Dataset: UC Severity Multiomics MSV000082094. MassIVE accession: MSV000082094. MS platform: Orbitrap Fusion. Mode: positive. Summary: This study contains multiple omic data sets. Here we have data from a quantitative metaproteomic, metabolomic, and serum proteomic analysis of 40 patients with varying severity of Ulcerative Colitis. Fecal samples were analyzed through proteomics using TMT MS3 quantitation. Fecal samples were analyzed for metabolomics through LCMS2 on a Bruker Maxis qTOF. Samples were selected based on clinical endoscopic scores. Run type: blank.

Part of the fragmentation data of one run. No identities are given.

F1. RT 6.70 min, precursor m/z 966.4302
125.101 [65]
179.133 [71]
227.084 [69]
227.159 [78]
287.161 [65]
405.260 [109]
459.257 [70]
465.282 [98]
493.302 [62]
496.331 [80]
518.321 [265]
519.327 [95]
907.393 [89]
966.427 [999]

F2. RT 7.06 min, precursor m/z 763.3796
137.059 [39]
255.165 [31]
321.136 [40]
363.163 [31]
365.130 [157]
366.139 [35]
367.138 [33]
367.173 [38]
421.230 [999]
422.233 [236]
423.190 [53]
423.246 [51]
448.255 [36]
452.305 [40]

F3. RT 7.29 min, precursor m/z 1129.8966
341.281 [101]
359.290 [999]
360.294 [255]
361.298 [22]
380.176 [31]
735.590 [28]
753.591 [47]
754.602 [38]

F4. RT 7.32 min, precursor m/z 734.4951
101.057 [40]
149.131 [36]
151.145 [30]
163.144 [42]
167.107 [33]
221.147 [32]
247.212 [27]
249.203 [28]
301.139 [161]
336.213 [28]
358.195 [999]
359.200 [337]
359.290 [141]
380.242 [45]

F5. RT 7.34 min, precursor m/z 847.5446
154.047 [31]
236.089 [57]
318.170 [31]
323.266 [64]
324.276 [51]
336.215 [646]
337.219 [160]
341.280 [188]
342.286 [69]
494.324 [999]
495.330 [329]
496.329 [93]
512.337 [206]
513.335 [69]

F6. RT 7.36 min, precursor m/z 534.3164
99.080 [25]
109.062 [44]
121.104 [38]
127.080 [26]
130.074 [25]
135.082 [28]
154.051 [44]
155.111 [27]
184.069 [33]
201.167 [38]
213.167 [32]
307.151 [40]
516.307 [68]
534.318 [999]

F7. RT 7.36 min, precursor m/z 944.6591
273.218 [79]
415.316 [170]
416.330 [32]
418.290 [119]
433.329 [999]
434.331 [275]
435.344 [23]
494.328 [79]
495.324 [27]
512.332 [92]
513.325 [21]

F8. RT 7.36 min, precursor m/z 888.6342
239.122 [23]
323.271 [41]
341.285 [191]
342.286 [68]
361.238 [45]
453.259 [24]
455.302 [29]
494.325 [999]
495.327 [366]
496.330 [80]
512.336 [403]
513.342 [182]
514.339 [47]
533.263 [23]

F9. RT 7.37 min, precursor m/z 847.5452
236.086 [71]
283.155 [72]
324.266 [118]
336.212 [901]
337.226 [323]
339.131 [125]
341.283 [417]
343.290 [81]
494.322 [999]
495.328 [382]
496.335 [128]
512.335 [425]
513.335 [242]
743.156 [73]

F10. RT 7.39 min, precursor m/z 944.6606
151.061 [42]
273.221 [88]
415.315 [146]
416.334 [86]
418.294 [868]
419.306 [128]
433.331 [999]
434.329 [278]
436.299 [117]
494.320 [294]
495.331 [65]
496.330 [42]
512.341 [148]
513.333 [83]

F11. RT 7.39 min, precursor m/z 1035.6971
184.072 [71]
341.301 [164]
421.271 [58]
506.357 [86]
508.303 [38]
523.292 [34]
524.369 [999]
525.294 [242]
525.373 [268]
526.313 [221]
526.371 [86]
527.249 [34]
527.318 [60]
527.368 [35]

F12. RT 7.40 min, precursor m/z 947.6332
154.049 [58]
418.296 [999]
419.300 [305]
420.293 [37]
432.274 [41]
433.334 [125]
434.341 [53]
436.305 [283]
437.311 [63]
439.191 [36]
494.316 [54]
495.324 [31]
496.334 [28]
512.339 [53]

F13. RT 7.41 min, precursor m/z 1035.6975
113.059 [57]
421.273 [59]
477.216 [56]
507.375 [90]
508.305 [99]
523.352 [73]
524.370 [999]
525.297 [222]
525.372 [398]
526.308 [294]
526.378 [73]
527.252 [65]
527.321 [91]
528.323 [66]

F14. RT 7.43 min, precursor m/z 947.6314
85.102 [24]
136.039 [34]
255.216 [25]
418.293 [999]
419.292 [255]
420.300 [59]
433.338 [76]
436.304 [174]
437.312 [53]
438.306 [28]
494.325 [81]
495.325 [43]
512.336 [82]
566.360 [24]

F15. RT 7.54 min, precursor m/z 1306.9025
418.290 [999]
419.292 [229]
436.301 [804]
437.304 [261]
438.304 [37]

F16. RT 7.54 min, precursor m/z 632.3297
91.053 [45]
131.088 [48]
179.104 [65]
259.025 [51]
320.261 [53]
333.122 [54]
335.147 [47]
448.208 [48]
596.308 [225]
597.299 [93]
614.313 [908]
615.323 [327]
616.311 [55]
632.332 [999]

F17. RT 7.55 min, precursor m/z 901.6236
195.091 [44]
293.175 [44]
312.318 [65]
383.204 [46]
418.294 [346]
419.294 [116]
423.284 [51]
443.198 [44]
448.315 [101]
455.227 [52]
458.279 [52]
459.294 [65]
466.326 [999]
467.328 [137]

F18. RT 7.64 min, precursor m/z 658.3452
93.071 [56]
121.058 [61]
123.038 [61]
164.073 [78]
179.068 [73]
322.239 [63]
339.138 [58]
401.223 [57]
468.320 [61]
622.319 [161]
640.335 [490]
641.336 [175]
642.336 [74]
658.336 [999]

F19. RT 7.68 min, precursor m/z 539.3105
104.106 [368]
125.000 [109]
184.071 [374]
185.075 [95]
331.227 [59]
478.251 [71]
503.284 [527]
504.296 [205]
521.298 [999]
522.302 [701]
523.316 [145]
536.405 [158]
537.264 [76]
539.317 [139]

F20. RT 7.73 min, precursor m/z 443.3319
108.061 [60]
121.059 [93]
123.112 [53]
135.001 [49]
165.091 [518]
166.092 [63]
177.125 [56]
187.078 [58]
226.144 [64]
237.141 [70]
255.114 [57]
311.142 [70]
441.311 [57]
443.332 [999]

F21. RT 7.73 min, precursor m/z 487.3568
84.078 [59]
101.059 [64]
149.064 [68]
166.089 [59]
173.025 [68]
185.127 [62]
190.999 [59]
195.070 [59]
198.139 [59]
203.074 [64]
209.076 [60]
355.264 [60]
485.360 [103]
487.353 [999]

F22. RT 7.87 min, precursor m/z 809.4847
123.041 [86]
180.101 [640]
232.098 [110]
303.170 [999]
304.163 [146]
305.176 [87]
455.219 [99]
462.200 [136]
490.318 [83]
501.315 [136]
587.267 [82]
666.390 [140]
667.404 [123]
791.458 [184]

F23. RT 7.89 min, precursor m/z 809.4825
123.042 [88]
180.102 [270]
181.102 [123]
283.096 [86]
297.120 [142]
303.167 [999]
304.175 [205]
367.138 [86]
462.198 [93]
487.291 [141]
502.315 [130]
666.382 [143]
751.373 [90]
792.471 [168]

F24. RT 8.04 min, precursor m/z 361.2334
80.051 [67]
95.084 [60]
108.044 [347]
110.060 [200]
123.079 [42]
136.039 [999]
138.053 [41]
143.081 [41]
154.053 [36]
164.034 [34]
185.090 [38]
251.045 [36]
320.254 [37]
346.239 [64]

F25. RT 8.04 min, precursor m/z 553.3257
184.072 [22]
191.066 [24]
223.095 [34]
239.127 [28]
295.103 [27]
389.276 [24]
517.299 [363]
518.304 [130]
535.314 [999]
536.313 [510]
537.321 [71]
550.330 [25]
551.351 [23]
553.323 [238]

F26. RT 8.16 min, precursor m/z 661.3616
109.102 [64]
137.056 [52]
179.065 [55]
208.097 [56]
211.095 [70]
220.174 [51]
323.148 [64]
337.160 [53]
624.332 [171]
625.349 [97]
642.348 [999]
643.352 [447]
644.359 [158]
661.364 [846]

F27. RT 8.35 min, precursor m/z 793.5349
109.103 [47]
136.043 [75]
147.122 [41]
154.048 [185]
236.086 [47]
245.225 [59]
263.232 [55]
278.137 [44]
306.159 [59]
378.263 [999]
379.268 [323]
380.277 [47]
416.278 [570]
417.281 [166]

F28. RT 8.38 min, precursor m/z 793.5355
135.118 [39]
136.042 [50]
154.049 [80]
179.181 [35]
222.079 [40]
236.101 [38]
245.221 [53]
263.238 [99]
264.122 [43]
292.151 [35]
378.261 [999]
379.266 [200]
416.278 [359]
417.283 [124]

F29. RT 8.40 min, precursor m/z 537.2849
104.107 [171]
123.041 [113]
184.071 [224]
221.075 [93]
223.095 [115]
249.111 [109]
437.269 [171]
493.193 [94]
508.244 [100]
509.285 [493]
510.283 [202]
511.286 [96]
535.317 [146]
537.280 [999]

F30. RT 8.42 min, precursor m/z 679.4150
123.043 [30]
137.055 [38]
145.103 [31]
181.083 [41]
184.072 [166]
185.077 [42]
267.126 [45]
293.165 [30]
323.182 [42]
363.219 [32]
365.193 [33]
538.525 [36]
677.379 [36]
679.417 [999]

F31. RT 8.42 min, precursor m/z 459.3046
95.084 [53]
107.090 [66]
109.100 [58]
119.090 [55]
143.074 [56]
162.022 [66]
177.090 [76]
197.078 [69]
203.148 [55]
205.136 [59]
207.097 [54]
416.245 [75]
457.350 [105]
459.305 [999]

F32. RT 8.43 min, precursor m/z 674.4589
184.073 [817]
195.091 [66]
219.176 [90]
267.120 [999]
268.122 [81]
323.181 [836]
324.185 [211]
415.169 [412]
433.179 [150]
471.236 [216]
472.236 [90]
489.243 [216]
527.295 [230]
545.305 [129]

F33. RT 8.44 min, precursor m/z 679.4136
184.074 [71]
185.077 [21]
193.080 [17]
209.078 [14]
209.112 [14]
219.097 [16]
251.124 [15]
267.123 [27]
279.157 [15]
323.187 [21]
324.185 [26]
325.190 [18]
355.167 [17]
679.414 [999]

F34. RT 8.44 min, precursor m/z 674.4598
184.073 [349]
267.121 [968]
323.182 [999]
324.185 [97]
379.240 [110]
415.174 [215]
416.177 [153]
433.180 [231]
434.191 [76]
471.225 [186]
472.246 [71]
489.241 [185]
490.247 [73]
527.298 [300]

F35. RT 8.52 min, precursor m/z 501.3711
86.098 [44]
123.043 [59]
165.087 [999]
166.086 [96]
181.085 [54]
181.118 [511]
213.113 [44]
223.131 [57]
236.125 [54]
237.145 [64]
253.176 [87]
325.228 [117]
326.238 [51]
499.299 [501]

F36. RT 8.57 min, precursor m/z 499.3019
123.046 [127]
153.051 [93]
165.043 [79]
165.087 [226]
181.082 [156]
181.123 [216]
195.098 [107]
197.077 [87]
208.130 [135]
223.087 [104]
236.124 [473]
253.101 [137]
309.162 [137]
499.299 [999]

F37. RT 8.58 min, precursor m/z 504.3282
123.073 [109]
165.095 [104]
181.084 [366]
181.124 [170]
197.088 [145]
208.129 [295]
209.138 [137]
236.129 [286]
332.172 [100]
392.207 [466]
393.204 [137]
444.303 [157]
501.305 [87]
504.330 [999]

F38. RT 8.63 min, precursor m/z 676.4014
139.111 [83]
140.069 [100]
181.085 [89]
184.072 [999]
185.076 [90]
226.109 [84]
260.163 [107]
288.162 [70]
306.167 [253]
309.139 [109]
324.182 [72]
351.182 [100]
617.377 [75]
676.408 [494]

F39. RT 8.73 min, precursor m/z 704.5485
125.001 [28]
184.072 [999]
185.076 [47]
255.123 [22]
299.253 [30]
300.263 [27]
335.260 [35]
374.270 [23]
392.277 [656]
393.280 [187]

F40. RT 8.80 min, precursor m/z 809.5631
154.057 [75]
177.091 [83]
181.072 [67]
184.074 [111]
215.096 [76]
265.241 [70]
283.114 [80]
339.144 [69]
392.273 [999]
393.275 [146]
418.292 [841]
419.292 [324]
420.292 [75]
552.538 [196]

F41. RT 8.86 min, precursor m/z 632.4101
123.042 [145]
137.060 [113]
181.082 [125]
184.069 [108]
223.095 [97]
327.176 [109]
348.151 [97]
460.264 [272]
520.285 [196]
521.286 [102]
572.397 [270]
629.411 [142]
630.387 [84]
632.408 [999]

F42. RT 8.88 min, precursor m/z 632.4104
197.075 [153]
223.089 [171]
237.110 [99]
253.108 [141]
295.108 [100]
309.128 [106]
348.140 [210]
416.272 [115]
460.262 [231]
520.278 [168]
572.386 [298]
573.396 [153]
630.389 [149]
632.407 [999]

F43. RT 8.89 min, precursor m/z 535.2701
123.041 [73]
179.065 [62]
181.081 [85]
193.087 [75]
253.141 [66]
255.115 [116]
277.115 [56]
279.115 [98]
293.132 [69]
463.265 [56]
507.268 [88]
532.353 [56]
533.348 [72]
535.271 [999]

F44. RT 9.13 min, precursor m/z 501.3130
99.048 [65]
123.046 [89]
180.075 [65]
183.064 [67]
197.109 [80]
239.088 [80]
251.124 [74]
295.177 [69]
301.176 [67]
309.166 [68]
318.217 [66]
415.351 [93]
445.358 [86]
501.317 [999]

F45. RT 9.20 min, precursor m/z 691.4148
109.096 [88]
123.039 [96]
181.079 [88]
193.088 [98]
195.104 [98]
196.069 [82]
255.124 [90]
267.121 [129]
280.126 [101]
327.134 [86]
505.332 [91]
564.394 [94]
689.417 [102]
691.416 [999]

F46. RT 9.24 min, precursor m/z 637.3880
165.087 [117]
193.087 [94]
207.096 [199]
209.084 [75]
211.095 [999]
212.097 [79]
251.091 [100]
271.117 [232]
292.173 [76]
293.172 [96]
336.182 [80]
465.239 [107]
576.384 [123]
635.364 [152]

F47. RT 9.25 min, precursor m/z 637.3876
122.030 [96]
193.085 [95]
209.080 [102]
211.096 [999]
212.095 [127]
213.104 [81]
271.117 [146]
292.161 [74]
525.261 [101]
576.388 [74]
577.375 [114]
635.341 [127]
635.388 [113]
637.394 [463]

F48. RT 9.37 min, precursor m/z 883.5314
293.107 [72]
329.155 [77]
355.165 [105]
395.161 [97]
411.200 [90]
415.169 [141]
464.292 [83]
472.248 [102]
528.307 [118]
547.378 [95]
549.339 [97]
551.355 [163]
581.232 [86]
883.535 [999]

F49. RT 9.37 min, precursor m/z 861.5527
149.062 [165]
259.166 [116]
415.173 [999]
416.182 [153]
471.235 [754]
472.238 [244]
473.244 [131]
527.297 [731]
528.301 [304]
563.226 [220]
581.236 [309]
619.294 [113]
637.302 [143]
675.360 [123]

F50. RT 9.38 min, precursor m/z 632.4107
137.055 [86]
211.094 [337]
262.141 [122]
266.137 [200]
280.158 [94]
293.169 [336]
294.171 [173]
308.147 [297]
377.184 [101]
460.260 [125]
572.384 [295]
573.387 [140]
630.396 [140]
632.409 [999]

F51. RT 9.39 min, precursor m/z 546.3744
139.075 [137]
165.052 [107]
181.087 [126]
183.063 [319]
185.077 [185]
227.089 [99]
378.186 [65]
432.236 [217]
434.253 [410]
435.251 [96]
437.218 [68]
544.362 [289]
544.426 [112]
546.372 [999]

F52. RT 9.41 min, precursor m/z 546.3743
137.061 [71]
147.044 [75]
165.056 [112]
183.065 [315]
185.081 [93]
201.077 [87]
432.233 [143]
433.244 [72]
434.248 [145]
435.267 [107]
437.212 [80]
489.317 [98]
544.360 [193]
546.377 [999]

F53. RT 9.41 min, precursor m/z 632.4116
193.087 [76]
195.094 [83]
197.078 [100]
211.095 [280]
234.149 [101]
265.141 [73]
266.142 [89]
288.122 [74]
290.138 [96]
308.155 [196]
572.389 [164]
573.383 [83]
630.402 [98]
632.408 [999]

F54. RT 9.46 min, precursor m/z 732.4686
184.075 [54]
191.108 [73]
193.087 [81]
237.107 [104]
260.161 [91]
306.163 [179]
307.164 [100]
309.136 [74]
325.189 [56]
335.184 [74]
671.450 [58]
672.443 [118]
729.523 [68]
732.466 [999]

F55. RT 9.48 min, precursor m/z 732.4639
184.070 [77]
233.160 [61]
255.117 [80]
260.167 [75]
288.163 [118]
306.169 [298]
307.171 [75]
336.183 [70]
560.324 [85]
620.338 [65]
671.450 [69]
672.446 [153]
673.452 [105]
732.466 [999]

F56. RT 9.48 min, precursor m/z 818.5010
123.042 [54]
184.069 [96]
195.097 [93]
255.122 [107]
332.179 [53]
337.146 [87]
350.194 [57]
384.166 [60]
397.196 [110]
433.309 [50]
503.436 [53]
549.342 [65]
759.493 [69]
818.501 [999]

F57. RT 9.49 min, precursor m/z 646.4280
179.064 [58]
221.120 [54]
234.146 [166]
262.140 [118]
280.154 [285]
283.029 [54]
391.209 [88]
474.281 [125]
534.294 [75]
534.321 [77]
586.400 [195]
587.406 [122]
644.406 [117]
646.430 [999]

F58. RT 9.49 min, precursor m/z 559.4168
177.087 [999]
178.088 [106]
181.122 [51]
191.108 [48]
193.117 [323]
221.112 [62]
236.125 [50]
237.134 [73]
281.169 [132]
309.203 [132]
337.234 [50]
448.261 [94]
449.266 [59]
557.418 [54]

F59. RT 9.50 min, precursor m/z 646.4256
207.139 [51]
216.098 [95]
234.144 [131]
241.105 [45]
255.121 [45]
262.143 [101]
280.153 [242]
281.157 [45]
474.281 [94]
534.305 [114]
535.300 [47]
586.400 [218]
587.410 [85]
646.428 [999]

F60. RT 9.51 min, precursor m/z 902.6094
137.059 [76]
339.264 [133]
357.283 [114]
478.233 [57]
492.310 [999]
493.311 [223]
494.322 [68]
510.316 [144]
538.261 [54]
560.393 [93]
849.587 [60]
866.591 [107]
884.605 [80]
902.599 [126]

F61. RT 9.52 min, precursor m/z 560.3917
177.088 [184]
179.072 [99]
181.084 [65]
181.123 [120]
193.121 [86]
197.082 [90]
236.129 [238]
336.140 [127]
446.258 [61]
448.268 [439]
449.271 [153]
500.370 [66]
558.378 [90]
560.396 [999]

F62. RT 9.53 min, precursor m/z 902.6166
197.076 [61]
321.259 [66]
357.276 [72]
478.255 [50]
492.316 [999]
493.317 [364]
510.323 [89]
560.400 [124]
848.589 [64]
866.611 [59]
867.613 [56]
884.615 [48]
885.627 [52]
902.606 [98]

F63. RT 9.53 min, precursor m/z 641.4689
137.058 [90]
209.081 [117]
221.115 [150]
234.148 [527]
235.151 [78]
262.142 [315]
278.140 [161]
280.153 [999]
281.156 [139]
295.150 [82]
309.163 [79]
477.316 [292]
478.318 [100]
639.440 [111]

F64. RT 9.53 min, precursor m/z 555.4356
137.060 [74]
163.107 [62]
181.121 [370]
197.079 [63]
208.130 [193]
209.138 [70]
234.110 [140]
236.127 [999]
237.129 [190]
252.122 [68]
254.136 [144]
277.145 [48]
334.130 [49]
446.247 [69]

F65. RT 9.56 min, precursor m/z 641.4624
207.133 [214]
209.080 [220]
223.096 [208]
234.148 [520]
235.143 [223]
262.141 [401]
278.137 [439]
280.154 [999]
281.138 [381]
298.165 [241]
477.319 [921]
478.317 [210]
639.431 [306]
641.460 [242]

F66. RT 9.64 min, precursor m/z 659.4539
183.060 [66]
254.140 [74]
269.157 [80]
279.143 [73]
333.132 [69]
417.271 [108]
418.278 [65]
465.317 [79]
547.331 [107]
577.448 [65]
599.436 [129]
600.438 [63]
657.481 [68]
659.458 [999]

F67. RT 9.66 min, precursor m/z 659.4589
223.144 [48]
267.115 [56]
269.148 [94]
333.139 [77]
334.127 [67]
353.202 [82]
417.270 [89]
465.327 [69]
487.310 [91]
547.333 [102]
577.462 [96]
599.440 [164]
600.461 [45]
659.458 [999]

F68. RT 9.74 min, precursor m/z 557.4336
137.059 [147]
181.083 [116]
206.119 [95]
221.116 [106]
236.124 [107]
254.137 [158]
255.127 [95]
311.146 [98]
386.239 [162]
443.287 [97]
448.269 [139]
498.349 [85]
555.412 [169]
557.436 [999]

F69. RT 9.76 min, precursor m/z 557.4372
137.056 [91]
179.101 [65]
181.083 [124]
195.099 [113]
208.126 [65]
236.129 [95]
253.106 [76]
365.198 [73]
386.227 [63]
443.280 [75]
446.251 [66]
498.345 [116]
555.407 [96]
557.432 [999]

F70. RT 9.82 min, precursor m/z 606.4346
177.089 [302]
190.123 [187]
217.123 [586]
235.133 [475]
258.148 [827]
276.157 [999]
277.161 [391]
322.165 [617]
323.167 [149]
336.180 [707]
364.175 [217]
434.287 [482]
494.304 [238]
606.437 [574]

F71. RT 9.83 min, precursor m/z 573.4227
123.043 [96]
137.061 [144]
177.085 [999]
193.118 [396]
195.064 [187]
247.097 [121]
248.089 [243]
255.117 [150]
267.122 [96]
331.156 [170]
332.233 [108]
359.227 [178]
461.287 [239]
573.420 [583]

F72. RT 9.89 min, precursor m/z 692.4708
181.086 [131]
182.080 [90]
184.072 [130]
193.088 [109]
228.087 [133]
255.122 [124]
256.151 [113]
520.319 [123]
610.474 [135]
632.450 [384]
633.448 [99]
689.516 [189]
690.514 [98]
692.465 [999]

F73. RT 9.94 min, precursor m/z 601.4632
122.036 [83]
136.046 [85]
179.072 [92]
181.085 [104]
193.080 [117]
195.097 [100]
197.082 [115]
237.107 [95]
251.125 [92]
295.144 [116]
311.127 [82]
313.164 [94]
421.257 [200]
601.468 [999]

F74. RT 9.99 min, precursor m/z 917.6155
415.175 [836]
416.176 [220]
471.237 [847]
472.242 [221]
527.301 [999]
528.306 [355]
563.227 [205]
581.240 [645]
582.234 [252]
619.291 [192]
637.300 [341]
638.304 [189]
675.354 [224]
693.368 [344]

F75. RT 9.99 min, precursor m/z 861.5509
415.170 [999]
416.177 [301]
471.235 [716]
472.237 [280]
527.298 [838]
528.298 [500]
529.312 [126]
563.226 [234]
564.230 [133]
581.230 [290]
619.288 [140]
637.294 [211]
675.350 [175]
731.409 [125]

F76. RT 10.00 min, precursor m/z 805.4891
133.079 [96]
149.060 [110]
267.125 [135]
415.171 [999]
416.175 [219]
471.238 [811]
472.237 [124]
473.247 [153]
527.296 [879]
528.301 [255]
563.220 [219]
581.229 [107]
675.361 [147]
731.424 [119]

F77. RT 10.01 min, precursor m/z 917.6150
415.173 [925]
416.177 [326]
471.236 [863]
472.240 [301]
527.299 [999]
528.300 [381]
563.229 [172]
581.237 [633]
582.240 [200]
619.286 [236]
637.296 [505]
693.371 [186]
731.411 [229]
732.414 [161]

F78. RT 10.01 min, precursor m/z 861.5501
415.173 [999]
416.177 [282]
471.238 [845]
472.239 [306]
527.301 [884]
528.301 [316]
563.224 [253]
581.238 [400]
582.240 [169]
619.294 [159]
637.299 [265]
675.365 [115]
731.413 [144]
861.554 [101]

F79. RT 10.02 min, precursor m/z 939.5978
415.177 [45]
416.174 [98]
471.230 [70]
472.235 [63]
527.291 [45]
528.291 [111]
582.239 [48]
637.307 [64]
638.312 [64]
677.361 [41]
694.361 [60]
732.378 [41]
878.619 [40]
939.585 [999]

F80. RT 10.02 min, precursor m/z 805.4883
163.110 [194]
267.117 [171]
415.175 [965]
416.182 [298]
471.235 [999]
472.241 [371]
527.303 [913]
528.307 [410]
563.227 [330]
564.232 [143]
581.239 [160]
582.250 [169]
619.289 [247]
675.343 [147]

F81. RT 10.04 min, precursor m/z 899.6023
109.096 [46]
141.080 [35]
189.153 [44]
219.173 [359]
220.178 [61]
253.113 [38]
262.190 [41]
329.156 [45]
339.100 [39]
351.216 [38]
595.417 [69]
681.418 [35]
681.451 [70]
899.596 [999]

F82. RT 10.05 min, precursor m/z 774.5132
164.079 [54]
234.160 [61]
235.132 [77]
253.103 [68]
260.164 [57]
316.155 [52]
333.142 [58]
337.120 [56]
378.197 [65]
385.177 [63]
714.491 [128]
715.503 [85]
772.490 [240]
774.514 [999]

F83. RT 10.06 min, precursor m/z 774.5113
139.037 [46]
184.073 [43]
289.158 [38]
334.160 [142]
352.176 [67]
353.200 [37]
415.226 [62]
457.225 [51]
662.370 [46]
714.467 [50]
715.490 [74]
772.498 [65]
772.553 [50]
774.508 [999]

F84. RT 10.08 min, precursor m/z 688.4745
123.044 [139]
151.073 [102]
184.075 [101]
197.074 [100]
209.076 [81]
213.074 [82]
251.093 [126]
308.151 [145]
329.159 [147]
576.368 [88]
628.450 [97]
629.463 [160]
686.459 [185]
688.477 [999]

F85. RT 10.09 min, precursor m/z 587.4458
149.058 [27]
177.088 [999]
178.089 [92]
193.050 [56]
193.118 [314]
195.063 [42]
211.060 [115]
213.073 [79]
281.175 [42]
309.200 [121]
337.237 [80]
338.239 [41]
441.314 [53]
585.439 [26]

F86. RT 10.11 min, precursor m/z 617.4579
177.089 [999]
178.091 [128]
193.117 [172]
209.078 [48]
237.142 [45]
265.174 [175]
281.173 [63]
309.203 [178]
337.230 [62]
338.240 [45]
345.216 [76]
397.296 [49]
441.313 [50]
615.463 [50]

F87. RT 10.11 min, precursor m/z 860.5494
257.181 [77]
307.145 [80]
330.162 [80]
415.173 [102]
416.179 [122]
433.357 [83]
471.228 [102]
473.247 [99]
483.287 [71]
527.296 [155]
675.342 [131]
856.572 [91]
858.556 [73]
860.550 [999]

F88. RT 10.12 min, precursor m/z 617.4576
177.087 [999]
178.093 [68]
193.083 [39]
193.118 [309]
237.139 [43]
249.143 [38]
265.172 [118]
281.165 [77]
286.177 [80]
309.200 [122]
337.229 [53]
345.213 [97]
441.317 [66]
615.474 [41]

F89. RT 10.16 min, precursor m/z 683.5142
123.040 [96]
195.097 [78]
209.080 [90]
234.141 [93]
244.129 [127]
262.139 [196]
280.149 [158]
288.117 [94]
290.138 [209]
291.129 [101]
308.144 [999]
309.145 [250]
326.154 [91]
382.219 [77]

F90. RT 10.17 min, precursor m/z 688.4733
244.133 [43]
251.092 [154]
262.145 [34]
264.265 [31]
290.137 [42]
305.171 [39]
308.148 [234]
309.151 [46]
516.327 [79]
576.353 [58]
628.452 [181]
629.455 [73]
686.461 [119]
688.474 [999]

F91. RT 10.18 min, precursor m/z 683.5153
123.042 [116]
244.129 [123]
251.092 [178]
251.127 [51]
262.141 [88]
264.269 [57]
272.128 [98]
281.134 [50]
288.127 [59]
290.139 [80]
306.129 [90]
308.147 [999]
309.148 [142]
340.207 [80]
